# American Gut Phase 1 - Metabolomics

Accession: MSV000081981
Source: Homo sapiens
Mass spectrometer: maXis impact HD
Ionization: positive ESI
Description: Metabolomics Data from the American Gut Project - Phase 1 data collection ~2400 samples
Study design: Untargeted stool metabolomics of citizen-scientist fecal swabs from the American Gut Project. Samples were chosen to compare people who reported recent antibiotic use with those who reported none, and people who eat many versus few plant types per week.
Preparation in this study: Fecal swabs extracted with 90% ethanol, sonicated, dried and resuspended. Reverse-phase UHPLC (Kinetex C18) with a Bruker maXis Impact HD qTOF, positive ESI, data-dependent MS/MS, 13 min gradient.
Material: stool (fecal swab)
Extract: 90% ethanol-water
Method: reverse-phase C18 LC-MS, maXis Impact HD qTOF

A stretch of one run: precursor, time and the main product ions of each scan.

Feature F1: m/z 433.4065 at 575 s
98.9836;100 433.4069;25 116.9937;10 267.1710;3

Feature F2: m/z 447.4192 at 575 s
445.2434;100 447.4241;58 445.3063;10 399.2357;10 415.9584;7 429.0807;7 125.0617;6 445.3678;6 200.0763;5 341.1889;5 269.1327;5 357.1843;4 403.2141;4 209.0125;4 177.1183;4 95.0841;4 181.0969;3

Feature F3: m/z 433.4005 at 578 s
98.9833;100 433.4050;22 116.9937;12 267.1781;5 431.4186;2

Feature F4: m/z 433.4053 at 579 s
98.9837;100 433.4044;37 116.9942;4 267.1765;3 111.0436;2 167.0676;2 264.0886;2

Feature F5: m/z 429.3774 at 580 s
427.3034;100 429.3741;69 165.0904;56 164.1179;16 163.1092;15 303.2318;14 205.1273;14 164.0858;12 191.1072;12 193.1236;11 394.4125;11 97.1022;11 109.1026;9 201.1253;9 252.2039;9 233.1524;8 90.9752;8 206.1222;8 136.0805;8 190.0950;8 425.6776;8 135.0743;7

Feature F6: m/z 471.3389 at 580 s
456.4199;100 468.5492;96 421.1664;51 468.3940;51 313.2640;43 437.8239;38 468.2586;38 137.0579;36 426.8016;36 468.3284;36 469.2011;36 191.1037;34 410.1839;34

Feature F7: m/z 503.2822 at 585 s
503.2796;100 501.3421;24 457.2792;23 263.1337;6 340.2916;5 399.2373;5 461.0667;5 380.7363;5 448.9829;5 366.7949;4 501.4326;4 367.2789;4 458.2736;4 243.1117;3

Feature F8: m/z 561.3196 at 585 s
559.3852;100 561.3232;83 227.2101;11 310.3112;11 515.3174;11 559.5124;10 144.0894;8 552.3007;6 395.4084;6 258.1979;6 180.1045;6 400.2490;5 447.0698;5 282.2709;5 558.3702;5 422.0910;5 365.8798;4 516.3291;4 419.3353;4 124.0865;4 151.0788;4 458.2704;4

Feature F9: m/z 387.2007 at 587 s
387.2004;100 385.2574;37 385.2072;17 341.2088;12 283.1538;12 339.3477;9 354.2457;7 321.1420;6 227.1791;5 373.2365;3 170.1870;3 383.7096;3

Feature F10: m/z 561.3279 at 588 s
559.3790;100 561.3238;100 559.5139;22 282.2818;21 310.3105;19 479.3309;9 559.2900;9 239.1177;8 227.1970;8 135.1100;8 203.1748;8 415.2336;7 234.1099;7 457.6640;7 84.9098;6 118.0924;6 185.1316;6 521.4023;6 536.8644;6 515.3179;6 558.8946;6 200.1525;5

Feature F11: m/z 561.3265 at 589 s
559.3821;100 561.3253;79 559.5150;20 310.3133;14 243.2116;8 124.0853;7 282.2797;7 516.3299;6 161.1330;5 515.3350;5 298.2935;5 125.0937;5 513.3468;4 446.2906;4 462.9938;4 324.2798;4 543.4806;4 306.2832;4 309.3289;4 559.2875;4 135.1172;3 397.3290;3

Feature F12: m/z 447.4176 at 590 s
445.2446;100 447.4134;35 399.2511;12 338.8484;11 205.0932;9 373.2305;7 417.3698;7 283.0177;7 239.1442;6 295.1915;6 299.0634;6 377.2159;6 344.1646;6 431.2057;6 444.9940;6 439.7184;5 98.9804;5 180.8713;5

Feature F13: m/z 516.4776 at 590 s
516.4816;100 513.3824;54 121.0629;41 167.0530;41 514.3361;41 502.5201;35 117.0901;33 81.0350;32 178.1139;31 274.2708;31 122.8933;29 353.2211;29 313.2845;28 380.1943;27 457.3334;27 512.4641;27 470.3091;26 348.9185;24 513.3060;23 514.5113;23 344.1794;21 479.3313;21

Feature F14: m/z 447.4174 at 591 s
445.2422;100 399.2395;20 447.4196;11 445.1871;8 400.2438;8 341.2000;7 316.1143;6 444.2804;5 384.1311;5 168.0520;4 140.0404;4 403.1821;4 445.3245;4 106.0210;4 409.0369;3 343.3392;3 141.0652;3 444.0550;3 379.8988;3 220.9764;3

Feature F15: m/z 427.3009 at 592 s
427.3013;100 425.2890;8 205.1232;7 297.1881;7 89.0536;6 212.2025;5 392.3470;5 247.1771;4 384.2678;4 425.4546;4 172.1455;4 410.9677;4 425.2383;4 165.0881;4 424.4568;4 292.2635;4 329.2499;4

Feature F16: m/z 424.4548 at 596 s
424.4553;100 422.2095;13 382.9922;8 364.1875;6 195.1202;5 305.1285;5 321.1851;5 200.2004;5 349.1017;5 357.6840;5 357.0141;5 133.0849;5 326.9833;5 298.3163;4 363.2102;4 311.9336;4 394.2056;4 422.3327;4 205.0971;3 341.9924;3 388.2106;3

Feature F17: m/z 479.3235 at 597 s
479.3252;100 98.9842;60 208.1333;11 311.1341;11 159.1222;10 345.2437;9 87.0450;9 149.0983;9 361.3560;9 251.1718;8 477.2327;8 118.9997;7 124.9344;7 133.0858;7 193.1025;7 286.1840;7 360.9498;7 391.0219;7 419.1744;7 477.2870;7 116.9926;6 352.8102;6

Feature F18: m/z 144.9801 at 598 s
121.9657;100 144.9824;32 131.9642;16 104.0427;3 103.9555;3 122.9673;2

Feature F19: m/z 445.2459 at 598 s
443.2986;100 399.2349;30 107.9656;29 99.0022;23 164.0290;22 341.1969;22 149.0244;20 135.0782;19 140.0438;18 400.2421;17 430.3651;16 401.2413;15 442.3645;15 189.0147;14 299.1427;13 350.2566;13 398.8997;13 277.0694;12 359.0180;12 347.2653;12 388.9200;10

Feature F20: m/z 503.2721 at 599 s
503.2796;100 457.2733;15 501.1468;8 400.2507;8 501.3408;8 501.3002;8 228.1377;4 235.1127;4 239.9874;4 455.2976;4 165.0928;4 399.2242;4 380.9814;4 80.9460;3 172.1102;3 438.2092;3 429.1582;3 500.3690;3 87.0447;3 245.0605;3 271.1900;3 447.2886;3

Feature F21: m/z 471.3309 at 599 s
471.3259;100 304.2205;4 408.2367;4 469.2874;4 377.2002;4 135.1170;4 268.8270;4 400.9937;4 469.2227;4 352.0533;4 469.3503;3 468.3515;3 383.2865;3 373.0086;3 412.3730;3 434.3349;3 469.3978;3 287.2798;3 304.8332;3 378.9476;3 439.2494;3 89.0584;2

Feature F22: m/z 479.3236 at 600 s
479.3278;100 98.9831;34 311.1376;27 100.9898;18 366.2771;17 116.9935;12 465.3896;11 337.2351;10 477.3107;9 477.1945;8 357.2793;8 227.1953;7 421.2333;7 124.9351;7 311.0606;7 435.3589;7 267.1713;6 476.4344;6

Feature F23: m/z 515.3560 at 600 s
515.3554;100 513.3425;10 171.0618;6 416.2785;5 340.1347;5 213.2267;5 231.2733;4 512.3737;4 512.4571;4 179.1122;4 267.1741;4 457.3200;4 445.1376;4 489.8083;4 253.1426;3 459.2277;3

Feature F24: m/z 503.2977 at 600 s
457.2731;100 501.3391;52 501.3884;46 87.0428;45 243.1556;31 198.0807;29 252.1278;29 414.2817;28 263.2002;27 437.2410;27 501.2516;25 242.1130;24 386.3101;22 501.5173;22 499.0351;21 337.1606;20

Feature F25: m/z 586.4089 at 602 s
586.4044;100 506.1447;19 565.6981;19 205.1603;17 582.8660;17 582.3541;16 584.4792;16 200.9426;16 270.2487;15 504.6168;15 445.2757;14 543.8978;14 584.3957;14 565.8669;14 569.4095;14 584.6088;14 393.1685;13 583.8591;13 473.3932;13 584.4432;13 239.2358;12 572.5290;12

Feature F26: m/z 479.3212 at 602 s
479.3208;100 124.9372;23 98.9808;17 311.1403;17 312.1423;16 460.2790;15 196.1928;13 476.3558;11 222.0835;10 435.3655;10 116.9941;8 287.9113;8 294.9925;7 435.3223;7 90.9770;7 463.0631;7 475.9180;7 150.9317;6 232.9774;6 436.3565;6 408.0612;6 89.0585;5

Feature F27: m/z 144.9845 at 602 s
121.9656;100 144.9828;40 131.9630;12 123.9603;5 103.9540;3 133.9605;2

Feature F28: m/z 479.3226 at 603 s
479.3232;100 98.9816;27 311.1389;18 124.9357;10 477.0036;9 391.1169;8 336.1857;8 284.0870;7 193.0796;7 339.2251;7 437.1216;6 302.1315;6 466.3890;6 188.9187;5 140.9017;5 298.9691;5 439.3037;5 477.3386;5 267.1751;4 337.2271;4 459.2812;4 140.0688;4

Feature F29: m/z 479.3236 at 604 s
479.3271;100 98.9832;20 124.9385;15 477.4271;15 368.2150;9 465.3857;8 435.3684;8 268.1789;7 312.1395;7 365.0560;7 421.2543;6 476.2673;6 238.1524;6 171.0612;6 285.1758;6 208.0269;5 457.0246;5 335.3217;5 342.2042;5 440.9678;5 340.1322;4 311.1297;4

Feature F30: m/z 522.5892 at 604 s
480.3287;100 423.0888;94 509.4240;86 479.3093;84 159.1222;80 174.9754;66 229.1407;64 203.0578;62 90.9764;60 465.2275;60 502.9878;56 466.2572;50 311.1310;48 520.4586;48 481.3429;44 507.4139;44 520.2708;44 418.1059;42 268.2679;40 355.2424;40 190.9034;38 354.9850;38

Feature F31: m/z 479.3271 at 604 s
479.3245;100 98.9834;31 311.1331;15 124.9383;12 267.1744;8 312.1470;6 283.1757;6 285.1796;5 197.0636;5 274.3232;5 421.2129;4 477.2456;4 117.0913;4 477.4207;4 314.9915;4 446.4678;4 221.1401;4 252.1798;4 419.2320;4 464.3681;4 195.0204;3 283.2611;3

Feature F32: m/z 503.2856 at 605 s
503.2810;100 457.2774;21 501.3443;18 415.2305;6 438.2012;6 500.5530;5 198.0917;5 345.1606;5 500.4756;4 168.0736;4 190.8996;4 357.1854;4 127.0724;3 241.1043;3 334.9678;3 501.2783;3 415.2836;3 354.2350;3 370.2347;3 406.8168;3 500.3318;3 158.9675;3

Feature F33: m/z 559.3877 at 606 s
559.3827;100 515.3233;10 87.0461;10 371.2241;6 458.2802;6 556.3846;6 280.1992;5 333.1030;5 225.0651;5 557.4585;4 206.1381;4 141.1603;4 216.1865;4 514.3759;4 479.3210;3 557.5038;3 168.0382;3 327.0013;3 442.2185;3 158.1092;3 392.9709;3 457.2815;3

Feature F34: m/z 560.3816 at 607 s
560.3864;100 515.3322;49 558.3748;27 87.0450;27 557.4860;23 557.4283;22 516.3205;20 457.2867;19 133.0886;19 558.0021;19 425.4381;18 154.0848;18 509.5029;18 89.0508;16 137.0626;16 469.3109;16 295.2776;16 254.2524;15 358.0678;14 263.2471;14 495.2932;14 533.3192;14

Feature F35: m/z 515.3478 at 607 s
515.3504;100 513.4737;9 513.3812;7 256.2624;5 512.5068;5 513.5166;5 173.0983;5 489.8360;5 177.1112;4 513.2828;4 331.1744;4 183.1414;4 208.9116;4 414.3316;4 343.3310;4 457.3980;4 274.1870;3 479.3292;3 247.7918;3 257.2683;3 285.1811;3 471.2636;3

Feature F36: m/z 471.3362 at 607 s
469.3138;100 427.2629;58 336.9895;56 302.9606;51 213.0080;47 184.8920;44 427.4211;44 205.1562;41 121.1022;39 425.2950;39 426.2483;39 198.2204;31 469.7697;29

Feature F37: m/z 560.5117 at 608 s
557.3641;100 515.3170;84 558.3741;72 139.0572;56 232.2009;56 543.4955;56 137.0624;49 167.0674;49 91.0524;46 480.0294;46 262.1699;44 264.2653;44 457.2725;44 150.1269;43 474.1884;43 283.1495;41 155.0883;36 213.1086;31 310.3040;30 394.9796;30 435.8477;30 474.2757;30

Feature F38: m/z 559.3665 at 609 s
515.3271;100 557.3862;58 88.0490;46 87.0466;37 556.3839;31 177.1143;28 270.2360;26 99.0763;25 274.2079;25 87.0347;22 441.3209;22 98.9820;21 556.3536;21 115.0776;19 334.1567;19 389.2446;19 557.5267;17 156.0387;15 116.9950;14 457.2685;14 157.1248;13 241.1052;13

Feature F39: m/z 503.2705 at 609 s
501.3275;100 501.3840;78 457.2754;71 195.1080;54 268.9983;54 341.1867;44 500.3555;44 118.0731;41 458.2804;41 423.3655;38 343.1666;37 227.1241;35 489.3186;34 485.4026;32 500.4832;31 187.0617;29 399.2377;29 432.9721;29 434.9661;28 457.2162;26 459.3546;25 474.3739;25

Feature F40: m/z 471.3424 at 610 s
469.3180;100 386.6538;91 430.3000;54 202.2134;52 303.1457;52 468.1964;52 469.4118;48 407.9489;46 465.2609;46 401.4002;45 319.8232;41 121.1013;39 221.2243;38 349.1668;38 85.1016;34 410.0983;32 469.8305;32 365.1583;30

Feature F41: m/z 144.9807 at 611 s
121.9662;100 144.9806;17 131.9611;16 123.9698;3

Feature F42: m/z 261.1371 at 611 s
180.8756;100

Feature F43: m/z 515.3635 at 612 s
515.3558;100 513.5051;9 256.2637;9 513.3833;6 235.1255;6 240.2705;5 280.1858;5 512.3578;5 121.0679;4 271.1893;4 171.1387;4 373.1828;4 423.3246;3 424.3936;3 247.8037;3

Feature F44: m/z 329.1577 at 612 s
329.1606;100 150.9789;9 327.2492;9 327.2152;8 327.3773;8 235.8906;8 275.1084;7 267.0271;6 263.8929;5

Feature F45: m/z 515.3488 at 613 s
515.3560;100 513.3746;5 127.0411;5 512.5015;5 140.0764;4 84.0448;4 269.0650;4 469.3249;4 237.2231;3 403.2327;3 411.2871;3 513.2104;3 373.2280;3 513.2791;3 311.2953;2 467.3700;2

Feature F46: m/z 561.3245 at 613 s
559.3768;100 561.3265;98 559.5156;41 515.3175;12 559.4654;11 137.0600;7 516.3182;7 557.9097;7 539.3585;6 154.0850;5 412.2648;5 457.2657;5 522.0885;5 527.2747;5 469.3070;4 130.0622;4 223.2025;4 145.1021;4 309.2036;4 124.0345;3 293.0266;3 328.9884;3

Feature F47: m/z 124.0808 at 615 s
124.0861;100 123.0898;13 123.9649;12

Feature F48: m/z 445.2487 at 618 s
445.2436;100 443.3016;27 399.2314;22 341.1870;16 443.3348;12 107.9753;9 154.0546;5 184.8883;5 375.0062;5 422.2577;5 277.0801;5 85.0261;4 379.3326;4

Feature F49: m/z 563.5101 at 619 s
561.3235;100 263.2372;22 560.3790;18 171.1403;9 282.2798;7 515.3245;6 199.1716;5 311.2868;5 548.5350;5 281.2500;4 111.1218;4 560.5104;4 561.5201;4 207.1755;4 263.2106;4 264.2448;4 395.1805;3 457.2833;3 311.0144;3 377.2025;3 309.3302;3 135.1038;3

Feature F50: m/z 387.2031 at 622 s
387.1990;100 341.1915;13 385.2576;11 385.2153;8 385.3029;8 105.0729;7 253.2011;5 90.9787;5 371.3383;4 225.1074;4 318.9575;4 371.2276;4 204.9780;4 342.2040;3 304.9796;3 343.1916;3

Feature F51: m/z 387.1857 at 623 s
385.2556;100 385.2997;42 385.2000;37 331.1649;31 384.7044;30 371.1588;28 341.2038;27 319.0069;26 80.9476;25 339.3356;25 253.1020;23 90.9780;20

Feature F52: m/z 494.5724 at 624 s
494.5661;100 158.9623;5 98.9822;4 449.9925;4 90.9752;4 452.9483;4 89.0596;3 475.3878;3 406.9668;3 188.1047;3 336.7946;3 491.3936;3 219.8001;3 215.1771;3 324.8889;3 288.8087;2 447.0946;2 254.8886;2 270.3136;2 422.8145;2 492.5484;2 457.3292;2

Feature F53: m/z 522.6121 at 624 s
479.3193;100 520.5893;55 354.9690;32 480.0506;31 370.1687;25 437.1900;22 469.4846;20 167.0800;19 355.1836;19 463.3184;19 496.8374;19 83.0499;18 199.1719;18 441.8071;18 459.3707;18 483.0770;17 507.5380;16 300.9970;15 479.2752;14 520.3519;14

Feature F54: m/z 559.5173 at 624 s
559.5165;100 557.3779;13 515.3221;12 556.3666;10 87.0432;9 153.0147;7 183.0654;7 457.2701;7 81.0666;6 273.2415;6 556.4567;6 203.1226;6 184.0756;6 319.1995;5 503.2855;5 536.9101;5 557.9619;5 556.2986;5 115.0656;5 133.0837;5 213.1265;5 401.2265;5

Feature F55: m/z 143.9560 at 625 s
121.9652;100 131.9635;13 123.9710;4 116.9699;3 117.9776;2

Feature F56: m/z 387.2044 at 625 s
387.1991;100 385.2587;54 385.2925;20 341.1952;11 283.1527;10 342.1960;9 122.1059;9 223.1687;9 352.2037;7 123.1253;6 385.4396;6 147.0806;5 344.9964;5 181.0015;4 265.1692;4 321.2451;4

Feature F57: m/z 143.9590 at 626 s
121.9665;100 131.9615;13 127.0911;3 117.9791;3 103.9554;3 131.9404;3 123.9682;2

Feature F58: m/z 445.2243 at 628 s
399.2350;100 443.2992;69 443.3384;60 279.2519;40 254.9717;38 442.9753;38 213.1693;35 402.4426;35 217.0909;34 198.0830;31 283.1419;29 383.3683;26

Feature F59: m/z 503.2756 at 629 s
457.2834;100 501.3560;43 457.2452;42 83.0831;27 458.2681;27 495.8571;26 87.0422;25 179.1057;25 314.2083;25 229.1612;24 501.4305;21 316.1423;20 500.3625;19 177.0428;18 249.7174;17 501.3959;17 437.2028;17

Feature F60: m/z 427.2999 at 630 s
427.3034;100 149.0959;5 123.1144;4 425.2788;4 108.9858;4 425.1853;4 90.9735;4 273.0301;4 202.1632;3 189.0472;3 191.1039;3 359.9523;3 425.3370;3 404.9715;3

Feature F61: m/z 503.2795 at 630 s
503.2850;100 457.2766;14 501.3029;7 341.1996;4 436.9989;4 175.9380;4 282.2806;4 305.0779;4 264.2468;3 496.4178;3 411.2521;3 500.8047;3 99.0421;3 500.2412;3 501.5244;3 336.9784;3 496.8145;3 387.2476;2 501.3716;2 354.2436;2 437.1987;2

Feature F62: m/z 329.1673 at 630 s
262.0726;100 123.1192;92 208.9518;84 283.1421;74 207.1072;66 230.8883;61 245.8824;61 233.1985;58 239.2268;53 327.1858;53 158.9613;50 293.1965;50 263.8838;47 242.8644;45 265.8744;42
